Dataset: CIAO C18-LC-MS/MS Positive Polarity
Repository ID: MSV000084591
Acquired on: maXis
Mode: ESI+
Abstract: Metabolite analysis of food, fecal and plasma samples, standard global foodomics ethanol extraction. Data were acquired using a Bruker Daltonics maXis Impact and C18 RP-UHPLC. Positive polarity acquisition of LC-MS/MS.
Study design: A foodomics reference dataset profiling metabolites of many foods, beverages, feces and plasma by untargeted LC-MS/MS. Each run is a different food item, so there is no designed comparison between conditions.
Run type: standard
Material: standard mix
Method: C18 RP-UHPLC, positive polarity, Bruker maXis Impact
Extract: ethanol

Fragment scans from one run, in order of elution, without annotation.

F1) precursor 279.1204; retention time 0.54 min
#1 182.0574, 27.6
#2 210.0539, 36.6
#3 210.0878, 22.7
#4 238.0861, 100.0
#5 239.0872, 3.4

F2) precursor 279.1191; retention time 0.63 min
#1 182.0590, 46.9
#2 194.0591, 5.9
#3 210.0532, 55.9
#4 210.0901, 61.7
#5 238.0845, 100.0
#6 239.0903, 3.6

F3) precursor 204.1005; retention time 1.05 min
#1 120.0790, 7.2
#2 148.0746, 13.0
#3 174.0886, 5.3
#4 176.1052, 100.0
#5 177.1106, 10.5
#6 204.1006, 16.4

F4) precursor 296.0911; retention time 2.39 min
#1 168.0799, 11.4
#2 175.1094, 5.4
#3 180.0818, 8.3
#4 200.0716, 7.1
#5 208.0420, 3.9
#6 235.1325, 3.9
#7 236.0682, 29.1
#8 240.0589, 4.1
#9 268.0587, 22.6
#10 296.0908, 100.0

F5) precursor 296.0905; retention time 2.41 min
#1 123.0770, 6.0
#2 161.0930, 4.2
#3 168.0787, 11.2
#4 200.0683, 5.4
#5 208.0412, 9.5
#6 236.0687, 37.4
#7 237.0750, 9.5
#8 240.0616, 6.5
#9 268.0609, 31.4
#10 296.0894, 100.0

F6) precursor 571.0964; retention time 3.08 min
#1 156.0100, 7.8
#2 226.0244, 4.0
#3 271.0304, 4.2
#4 293.0128, 20.4
#5 293.1358, 5.7
#6 295.1169, 14.5
#7 301.0716, 100.0
#8 302.0711, 16.6
#9 303.0682, 10.5

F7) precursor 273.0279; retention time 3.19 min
#1 65.0383, 5.7
#2 92.0485, 88.0
#3 108.0429, 100.0
#4 109.0444, 8.4
#5 116.0257, 14.8
#6 123.0791, 5.6
#7 149.0933, 4.0
#8 156.0100, 78.9
#9 157.0120, 6.2

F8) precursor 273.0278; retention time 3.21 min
#1 65.0375, 4.3
#2 92.0480, 44.7
#3 108.0434, 100.0
#4 109.0474, 4.6
#5 110.0582, 4.6
#6 116.0278, 15.0
#7 123.0804, 5.1
#8 156.0097, 39.1
#9 157.0137, 8.3
#10 271.0335, 4.4

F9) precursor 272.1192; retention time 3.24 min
#1 80.0482, 7.3
#2 92.0485, 51.4
#3 108.0437, 100.0
#4 109.0634, 10.5
#5 116.0255, 9.0
#6 123.0805, 7.6
#7 156.0100, 52.4
#8 157.0146, 11.2
#9 198.0883, 15.6
#10 226.0869, 10.2

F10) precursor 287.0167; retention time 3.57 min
#1 65.0386, 4.3
#2 92.0484, 31.0
#3 108.0433, 100.0
#4 109.0467, 6.8
#5 110.0582, 3.1
#6 130.0166, 6.5
#7 132.0123, 3.5
#8 139.0037, 3.5
#9 156.0095, 56.8
#10 157.0140, 7.3

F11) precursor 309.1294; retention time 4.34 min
#1 92.0486, 17.6
#2 108.0433, 38.2
#3 154.0597, 10.2
#4 155.0671, 6.9
#5 156.0095, 37.2
#6 156.0754, 100.0
#7 173.0570, 8.9
#8 218.0216, 10.4
#9 230.0781, 4.5
#10 245.1020, 11.4

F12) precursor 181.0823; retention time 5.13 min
#1 91.0530, 4.7
#2 95.0854, 8.6
#3 106.0709, 6.0
#4 121.0951, 6.1
#5 123.0794, 27.6
#6 135.0825, 10.3
#7 177.0644, 8.8
#8 178.0755, 100.0
#9 179.0820, 48.0
